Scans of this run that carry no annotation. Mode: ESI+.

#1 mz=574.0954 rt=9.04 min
M/Z, int
81.0289, 15
87.0428, 16
99.0790, 10
117.0905, 100
133.0874, 10
135.0986, 14
137.1054, 10
146.1110, 21
157.0956, 12
157.1200, 15
166.1233, 11
167.1976, 19
175.1345, 71
186.1255, 49
215.1428, 23
221.0898, 10
229.1394, 9
233.1742, 52
244.1688, 42
291.2202, 31
292.2233, 9
295.2368, 11
310.3806, 10
313.2031, 18
327.2833, 10
334.7551, 9
389.2477, 11
427.2684, 9
429.2789, 15
447.2654, 9
503.3267, 9
564.3940, 12
571.4186, 52
572.0195, 9
572.4289, 28

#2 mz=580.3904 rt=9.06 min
M/Z, int
99.0811, 11
117.0917, 19
157.1047, 16
186.1230, 39
206.1407, 12
215.1428, 21
227.1964, 30
244.1697, 24
246.1936, 14
255.2270, 14
256.2293, 15
273.1863, 33
280.2647, 28
282.2833, 23
291.2149, 15
313.2049, 13
324.2916, 18
331.2291, 26
334.2479, 13
353.2309, 12
373.2595, 11
400.2676, 11
429.2855, 10
489.1112, 11
539.4103, 11
540.9868, 13
577.4825, 12
580.3920, 100

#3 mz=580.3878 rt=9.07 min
M/Z, int
99.0801, 10
117.0928, 23
127.1027, 10
157.1033, 15
175.1333, 17
178.1587, 10
215.1659, 14
227.2013, 20
232.1566, 11
245.9417, 9
255.2337, 12
282.2804, 12
294.1505, 11
295.2761, 13
296.2661, 12
299.2544, 13
299.3035, 12
310.3125, 12
313.2029, 10
335.2362, 10
341.3170, 10
389.2511, 17
461.3880, 11
467.8086, 10
487.3121, 13
577.9200, 17
578.3578, 14
578.4053, 11
578.4572, 20
580.3895, 100

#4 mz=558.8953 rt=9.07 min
M/Z, int
80.9471, 28
89.0469, 26
97.0988, 27
98.9813, 26
117.0902, 100
123.1156, 29
124.0854, 88
133.0875, 33
170.0877, 30
175.1340, 49
198.0966, 28
225.8916, 24
227.1995, 55
235.1597, 44
255.2332, 22
257.2296, 22
263.2061, 30
274.2075, 28
282.2779, 73
320.2070, 34
352.3668, 30
391.1844, 27
392.1635, 24
392.2002, 24
419.2325, 36
447.2654, 66
447.3203, 43
468.3165, 29
469.4163, 25
489.2004, 33
503.3318, 62
552.9598, 33
556.3074, 36
556.3718, 39
557.2687, 45
557.3732, 45

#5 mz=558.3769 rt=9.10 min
M/Z, int
87.0446, 90
92.9202, 29
108.0882, 30
117.0940, 26
124.0903, 45
147.1152, 40
156.1702, 23
157.0282, 20
169.0907, 18
173.1573, 20
175.1306, 29
176.1496, 24
203.1239, 20
217.0965, 25
225.0425, 25
237.2208, 18
240.9009, 20
255.2057, 21
255.2323, 28
262.2070, 18
279.1857, 25
282.1213, 24
284.2168, 21
289.0868, 22
345.1607, 26
353.2033, 24
376.8376, 20
503.3326, 33
509.4242, 30
516.3337, 20
537.4822, 18
546.9208, 31
555.3912, 20
556.3647, 34
556.5391, 59
558.3688, 100

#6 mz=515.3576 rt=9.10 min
M/Z, int
79.0187, 10
81.0329, 6
84.0432, 12
97.0986, 6
98.9830, 9
116.9946, 8
123.0786, 9
185.1610, 8
187.1502, 7
205.0321, 7
209.9113, 9
247.1607, 6
267.1743, 9
283.2612, 15
344.7751, 5
355.0895, 5
359.1859, 5
398.2955, 6
412.2684, 6
435.3597, 6
449.4931, 10
461.3649, 6
465.1759, 5
495.1440, 5
497.4055, 7
499.7692, 7
512.5083, 8
513.3292, 6
513.4010, 9
515.3524, 100

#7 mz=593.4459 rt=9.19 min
M/Z, int
81.0308, 32
87.0452, 45
101.0947, 15
108.0843, 11
115.0801, 10
117.0903, 100
118.0929, 22
133.0861, 11
146.1148, 13
157.1032, 20
167.9643, 15
173.1181, 11
175.1321, 98
186.1252, 64
195.1474, 11
215.1477, 27
224.1685, 10
233.1756, 55
244.1597, 11
271.2115, 11
273.1833, 10
291.2141, 20
292.2190, 10
292.2366, 10
309.3290, 21
310.3089, 34
311.2933, 17
327.3433, 11
335.2439, 10
349.7654, 11
352.2497, 15
418.7568, 12
429.3019, 17
545.2153, 11
590.4828, 15
591.3915, 19

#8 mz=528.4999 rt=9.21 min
M/Z, int
147.9689, 24
157.1234, 24
190.9020, 50
195.1265, 31
208.9049, 12
218.1406, 19
221.1179, 12
238.2527, 16
256.2590, 34
274.1742, 26
277.1207, 13
279.1799, 23
314.1770, 21
331.2374, 14
357.2868, 18
412.1576, 14
432.3527, 16
467.6516, 17
474.3227, 15
510.4911, 64
511.4990, 26
512.4817, 11
525.3730, 17
525.5275, 33
525.5796, 12
526.2821, 11
526.3765, 14
526.4531, 15
528.5020, 100

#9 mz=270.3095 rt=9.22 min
M/Z, int
85.1017, 87
107.0475, 68
108.0460, 100
127.1490, 58
186.0976, 87
196.1215, 71
205.8912, 77
230.2467, 61
235.1349, 65
253.2153, 61

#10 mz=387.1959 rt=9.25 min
M/Z, int
147.1125, 6
203.0157, 4
245.1359, 4
333.6964, 8
339.3409, 5
341.1909, 11
379.3222, 3
385.2585, 10
385.2997, 7
385.3445, 6
387.1985, 100

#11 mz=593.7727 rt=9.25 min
M/Z, int
81.0304, 24
81.0680, 12
99.0799, 31
108.0848, 14
117.0909, 100
118.0933, 14
123.1126, 9
135.1090, 9
157.1228, 10
166.1325, 12
175.1329, 47
186.1243, 41
189.0856, 9
204.1554, 12
215.1475, 37
233.1740, 38
244.0520, 9
244.1686, 20
272.9930, 8
273.1870, 16
291.2143, 10
299.0579, 14
307.2110, 8
310.3109, 38
311.2954, 22
313.2014, 24
350.2640, 14
367.2678, 11
410.9669, 8
413.9662, 8
487.3288, 15
503.7996, 16
505.3334, 11
561.3585, 8
590.3679, 9
591.3788, 17

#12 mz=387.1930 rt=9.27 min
M/Z, int
162.0589, 13
168.0829, 18
191.1729, 14
252.2420, 9
267.2021, 7
271.1937, 8
283.2702, 7
288.2155, 11
312.8140, 9
339.3422, 7
339.3950, 7
341.2023, 9
343.1967, 9
385.1502, 11
385.2534, 100
385.3376, 13

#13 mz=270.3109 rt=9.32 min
M/Z, int
129.0921, 59
179.0836, 100
179.1833, 72
233.7719, 86
251.2146, 79

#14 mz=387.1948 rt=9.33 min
M/Z, int
161.9676, 6
215.8729, 8
305.8708, 4
308.1705, 5
322.3129, 5
340.3482, 7
341.1879, 15
342.1938, 5
384.2829, 6
385.2499, 24
387.1976, 100

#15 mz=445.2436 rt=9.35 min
M/Z, int
79.0544, 5
98.9843, 6
117.0886, 9
133.0763, 7
133.1442, 4
139.0751, 5
149.0317, 10
159.9673, 7
175.1395, 5
177.1110, 7
197.1753, 9
226.1194, 5
269.0774, 6
283.2801, 6
318.2214, 5
341.2018, 5
359.0378, 4
399.1605, 7
399.2390, 9
400.2437, 5
400.3183, 4
443.2069, 6
443.3371, 87
445.2403, 100

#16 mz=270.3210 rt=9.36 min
M/Z, int
86.0661, 6
86.1025, 5
98.1050, 5
113.1300, 5
166.0914, 5
226.2477, 5
233.1176, 4
239.8697, 7
251.2519, 8
270.3172, 100

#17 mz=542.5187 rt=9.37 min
M/Z, int
87.0445, 23
94.0487, 6
109.0988, 8
117.0839, 6
164.0669, 6
186.1284, 6
190.8940, 5
205.1013, 6
210.2147, 7
231.0651, 7
240.2671, 10
241.2761, 12
247.0128, 5
249.1497, 6
252.2660, 25
253.2647, 11
270.2808, 62
272.2607, 9
276.2012, 7
284.2883, 10
312.2521, 8
313.2586, 5
330.2690, 12
351.2142, 6
437.4804, 6
447.4497, 5
489.4996, 6
503.4580, 6
506.5106, 8
524.4985, 100
525.5076, 22
527.8729, 5
539.5338, 8
540.4665, 14
540.5391, 13
542.5159, 74

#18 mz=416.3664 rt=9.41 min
M/Z, int
83.0845, 3
85.1054, 3
119.0810, 10
122.0709, 3
123.0784, 3
135.0777, 6
150.0665, 19
151.0747, 100
152.0806, 15
163.0764, 7
177.0870, 6
191.1052, 35
219.1389, 4
274.1953, 3
322.3090, 3
416.3649, 64

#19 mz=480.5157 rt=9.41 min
M/Z, int
87.0426, 14
95.0832, 4
98.9833, 14
100.9866, 3
116.9948, 3
133.0832, 4
162.0837, 3
167.0686, 3
186.1356, 4
236.8807, 3
255.2818, 2
256.2608, 9
271.2756, 5
281.2855, 2
282.2818, 3
284.2668, 3
303.1203, 3
311.2869, 3
312.3039, 4
359.2200, 5
365.1826, 4
386.3182, 3
389.2264, 2
432.3470, 7
435.3562, 3
445.4354, 4
478.3900, 3
480.5179, 100

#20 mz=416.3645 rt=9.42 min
M/Z, int
119.0850, 2
123.0813, 3
135.0795, 2
150.0663, 4
151.0748, 53
152.0801, 12
177.0824, 3
191.1062, 11
192.1104, 2
205.1202, 4
219.1389, 2
416.3649, 100

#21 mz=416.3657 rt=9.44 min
M/Z, int
82.9414, 2
119.0887, 8
123.0790, 3
135.0812, 2
142.1742, 3
144.0903, 2
149.0979, 2
150.0669, 5
151.0756, 50
152.0787, 5
177.0870, 2
191.1082, 9
205.1237, 5
205.1528, 2
219.1401, 2
233.1539, 2
255.2202, 2
271.1541, 2
281.1283, 2
416.3647, 100

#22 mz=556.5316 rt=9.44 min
M/Z, int
83.0842, 10
87.0441, 23
88.0450, 8
89.0578, 18
98.9841, 8
111.1153, 12
113.0687, 7
124.0819, 17
183.2174, 11
206.1394, 13
254.2444, 9
254.2802, 13
266.2858, 41
268.2773, 8
282.2602, 8
284.2931, 49
302.3042, 12
308.2868, 10
327.2031, 9
337.1814, 10
405.1716, 9
493.3121, 15
509.2161, 8
520.5047, 16
521.5211, 16
536.5064, 13
538.2817, 8
538.4005, 10
538.5175, 41
539.5272, 40
553.4070, 8
553.8519, 9
554.3422, 8
554.4203, 22
554.8759, 16
556.5338, 100

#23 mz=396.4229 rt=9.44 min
M/Z, int
131.0882, 5
134.0968, 6
144.1329, 5
172.1728, 6
190.9036, 5
195.1230, 5
227.2175, 8
249.1310, 5
265.7883, 6
299.1651, 6
357.1930, 4
368.8743, 6
377.1872, 7
377.3329, 6
380.2833, 8
394.1243, 5
394.2086, 9
394.4010, 4
396.4179, 100

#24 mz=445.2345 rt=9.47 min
M/Z, int
165.0903, 14
191.1466, 8
224.0636, 9
229.1299, 9
307.2941, 7
341.1970, 8
371.2267, 15
378.7835, 12
385.3401, 10
392.7259, 9
399.2296, 8
443.1746, 12
443.2271, 12
443.3373, 100

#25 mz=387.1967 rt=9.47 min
M/Z, int
83.0856, 5
90.9652, 3
121.1022, 4
204.1813, 5
219.0741, 4
223.0598, 3
225.9919, 3
279.2701, 4
284.8104, 3
324.3222, 4
325.1919, 4
341.1965, 8
341.3614, 8
342.2023, 7
349.2918, 4
371.1823, 3
385.2601, 23
385.3374, 4
387.1989, 100

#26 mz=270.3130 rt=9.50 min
M/Z, int
137.1315, 4
154.8822, 4
270.3170, 100

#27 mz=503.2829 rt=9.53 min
M/Z, int
87.0405, 7
115.0716, 5
133.1014, 8
210.9042, 6
223.1519, 5
268.2990, 5
309.1857, 6
320.2596, 5
358.6834, 7
380.3770, 5
399.2307, 8
412.2717, 4
457.2854, 8
458.2910, 4
460.1133, 4
471.8258, 4
477.5319, 8
500.3716, 5
501.3355, 22
501.3749, 16
503.2815, 100

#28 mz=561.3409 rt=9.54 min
M/Z, int
87.0462, 10
98.9842, 7
124.0871, 19
175.1298, 7
265.2608, 6
281.2958, 4
282.2803, 31
283.2644, 5
290.8273, 12
303.1746, 5
309.3320, 9
310.3116, 50
311.2882, 7
327.3445, 6
367.1907, 6
405.1569, 5
434.9330, 5
456.3463, 6
477.8248, 5
499.4889, 4
502.9506, 6
505.2933, 5
513.3254, 5
515.3108, 6
515.3356, 7
525.3531, 6
533.3309, 5
539.0882, 6
543.5828, 8
544.5150, 6
553.7733, 6
558.3408, 6
559.3830, 100
559.4971, 5
559.5195, 8

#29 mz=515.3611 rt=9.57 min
M/Z, int
81.0318, 6
84.0478, 12
98.9842, 7
103.0383, 6
116.9816, 7
155.0149, 5
172.1073, 6
177.1075, 5
189.1129, 8
197.0779, 8
256.2667, 7
297.2602, 9
307.1029, 6
331.2913, 6
333.2039, 4
387.1725, 6
390.7484, 8
435.3708, 5
436.3837, 4
456.3743, 4
469.2739, 5
512.3656, 6
512.5095, 5
513.4014, 6
513.5059, 6
515.3551, 100

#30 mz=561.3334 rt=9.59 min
M/Z, int
87.0403, 5
89.0631, 4
101.0693, 5
119.0851, 4
124.0864, 11
125.0894, 10
175.0775, 8
199.1690, 5
219.1164, 7
233.1770, 7
242.2907, 4
253.2229, 4
281.2892, 8
282.2833, 11
299.3001, 8
309.3250, 6
310.3108, 49
319.1370, 6
336.9836, 4
427.3210, 4
445.2935, 6
457.2827, 4
469.3410, 6
473.2582, 4
486.4230, 6
514.9894, 6
515.3168, 23
544.5100, 6
545.5004, 7
557.4291, 4
558.5323, 5
559.2761, 5
559.3815, 100
559.5207, 27
559.6018, 5
561.3261, 100

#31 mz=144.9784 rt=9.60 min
M/Z, int
121.9667, 100
122.9700, 4
131.9610, 24
132.9596, 4
133.9541, 5
144.9793, 17

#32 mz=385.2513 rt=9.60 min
M/Z, int
85.1013, 32
303.3082, 26
338.3556, 78
341.1807, 81
383.2186, 42
383.2783, 70
385.2560, 100

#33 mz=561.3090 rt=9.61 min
M/Z, int
107.9652, 4
124.0876, 3
125.0221, 3
125.0887, 4
179.1061, 4
210.9085, 4
229.0007, 4
255.2246, 3
261.1445, 4
262.8347, 3
263.2622, 4
282.2478, 4
282.2784, 12
283.2635, 6
286.0706, 5
300.3228, 5
309.3232, 4
310.3120, 19
311.1535, 4
380.3048, 4
473.2774, 4
513.3829, 4
515.3105, 7
531.3517, 4
536.3727, 5
540.4463, 3
541.0244, 3
544.5223, 5
557.8963, 4
559.2069, 3
559.2792, 5
559.3789, 100
559.5180, 18

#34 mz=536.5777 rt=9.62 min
M/Z, int
87.0483, 9
101.0743, 8
116.1072, 6
139.0764, 6
173.0941, 8
215.0266, 7
215.0721, 5
238.8921, 5
251.8077, 8
254.8090, 6
256.2705, 7
259.0226, 5
262.2498, 7
280.8678, 7
281.2996, 17
282.2783, 80
283.2907, 13
284.2965, 15
297.0887, 7
299.3103, 10
300.3064, 5
336.2800, 8
349.2580, 6
373.0489, 10
445.1176, 9
453.7887, 7
477.3073, 5
489.7610, 5
489.7942, 11
490.2719, 5
509.8496, 7
533.3274, 18
534.3405, 8
534.5612, 8
534.5891, 8
536.5799, 100

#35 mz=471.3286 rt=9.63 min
M/Z, int
84.0457, 3
87.0420, 6
197.1281, 5
226.9958, 4
233.2209, 4
239.1042, 4
269.1803, 3
312.3387, 5
363.1658, 5
369.3906, 6
425.3279, 3
451.2968, 5
468.5450, 4
469.3451, 5
469.5398, 3
471.3296, 100

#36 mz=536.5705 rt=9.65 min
M/Z, int
115.0745, 6
145.0940, 6
178.9969, 4
183.1146, 5
198.9050, 6
256.1582, 5
267.1028, 5
270.3163, 5
280.8987, 4
282.2790, 100
283.0760, 7
283.2640, 8
284.2994, 9
285.2462, 4
299.3049, 13
311.2859, 4
319.8043, 4
326.8178, 7
347.2467, 4
364.1768, 5
384.7032, 4
390.3141, 5
427.5261, 6
465.7776, 4
499.2593, 5
519.0153, 6
533.4860, 4
534.3317, 5
534.5345, 4
536.5760, 92

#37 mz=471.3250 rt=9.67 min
M/Z, int
91.0562, 6
117.0903, 5
155.0129, 7
336.2808, 4
423.3223, 5
428.3040, 7
468.5378, 5
469.3150, 11
469.4283, 8
471.3297, 100

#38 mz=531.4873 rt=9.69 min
M/Z, int
107.0796, 4
119.0869, 4
191.8933, 3
251.0504, 3
262.2678, 4
267.2927, 4
273.1884, 4
305.1472, 3
309.2000, 3
345.1800, 3
351.1105, 3
363.1748, 3
365.1978, 6
391.1530, 3
406.9698, 4
498.5370, 3
511.4194, 3
511.5165, 3
527.5421, 6
528.3510, 3
528.4011, 3
529.8317, 3
531.4910, 100

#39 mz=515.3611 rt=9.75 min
M/Z, int
98.9827, 7
144.0745, 5
159.0778, 4
188.1075, 3
196.1676, 3
210.9896, 4
256.2700, 7
257.2641, 3
283.2666, 4
300.2907, 3
307.1057, 3
318.7921, 3
345.2119, 4
401.7968, 4
411.2748, 3
423.4053, 3
435.3393, 5
472.9422, 4
475.9610, 2
477.8216, 3
489.7829, 3
512.4232, 2
512.4658, 3
512.5021, 5
513.2142, 3
513.3378, 9
513.4946, 2
515.3539, 100

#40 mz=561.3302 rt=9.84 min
M/Z, int
87.0403, 3
124.0928, 6
184.0698, 3
205.1312, 3
310.3174, 5
325.1091, 3
395.0213, 3
457.2687, 4
515.2952, 5
516.2389, 3
557.3779, 3
559.3817, 100
559.5182, 14

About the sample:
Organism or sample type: Homo sapiens
MS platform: maXis impact HD
Study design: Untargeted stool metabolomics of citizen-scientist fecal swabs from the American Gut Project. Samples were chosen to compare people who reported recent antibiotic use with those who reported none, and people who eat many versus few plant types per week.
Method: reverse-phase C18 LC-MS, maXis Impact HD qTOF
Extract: 90% ethanol-water
Material: stool (fecal swab)
Study: American Gut Phase 1 - Metabolomics
